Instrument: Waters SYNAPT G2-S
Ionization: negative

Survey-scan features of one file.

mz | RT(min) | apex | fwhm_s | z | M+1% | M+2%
174.956 | 0.95 | 2.0e3 | 4 | - | - | -
130.966 | 0.95 | 9.3e2 | 4 | - | - | -
242.943 | 0.95 | 9.0e2 | 4 | - | - | -
246.030 | 0.95 | 6.1e2 | 4 | - | - | -
172.978 | 0.95 | 5.4e2 | 5 | - | - | -
218.982 | 0.97 | 1.9e3 | 5 | - | - | -
290.055 | 0.97 | 5.5e2 | 3 | - | - | -
322.946 | 0.97 | 3.7e2 | 3 | - | - | -
178.920 | 0.97 | 2.8e2 | 4 | - | - | -
267.009 | 0.99 | 4.2e2 | 4 | - | - | -
291.991 | 0.99 | 2.8e2 | 5 | - | - | -
133.015 | 1.00 | 8.7e2 | 12 | - | - | -
175.025 | 1.00 | 7.1e2 | 5 | - | - | -
146.983 | 1.00 | 3.7e2 | 7 | - | - | -
322.028 | 1.00 | 3.6e2 | 5 | - | - | -
208.983 | 1.02 | 5.1e2 | 14 | - | - | -
317.059 | 1.02 | 4.6e2 | 7 | - | - | -
295.040 | 1.02 | 4.2e2 | 8 | - | - | -
178.880 | 1.02 | 2.8e2 | 4 | - | - | -
319.077 | 1.04 | 1.1e3 | 8 | - | - | -
192.034 | 1.04 | 5.2e2 | 9 | - | - | -
298.952 | 1.04 | 4.2e2 | 6 | - | - | -
322.062 | 1.04 | 4.0e2 | 12 | - | - | -
352.006 | 1.04 | 3.9e2 | 12 | - | - | -
222.983 | 1.04 | 3.8e2 | 8 | - | - | -
301.094 | 1.04 | 3.4e2 | 3 | - | - | -
304.047 | 1.05 | 9.9e2 | 10 | - | - | -
260.022 | 1.05 | 6.7e2 | 13 | - | - | -
201.136 | 1.05 | 6.7e2 | 6 | - | - | -
313.149 | 1.05 | 5.3e2 | 6 | - | - | -
317.062 | 1.05 | 4.2e2 | 10 | - | - | -
268.003 | 1.05 | 3.8e2 | 7 | - | - | -
308.098 | 1.05 | 2.9e2 | 6 | - | - | -
330.047 | 1.07 | 2.7e3 | 3 | - | - | -
247.045 | 1.07 | 1.7e3 | 4 | - | - | -
258.042 | 1.07 | 1.7e3 | 11 | 1 | 21 | -
359.157 | 1.07 | 1.3e3 | 7 | - | - | -
142.999 | 1.07 | 1.2e3 | 6 | - | - | -
152.023 | 1.07 | 1.2e3 | 9 | - | - | -
279.035 | 1.07 | 9.8e2 | 5 | - | - | -
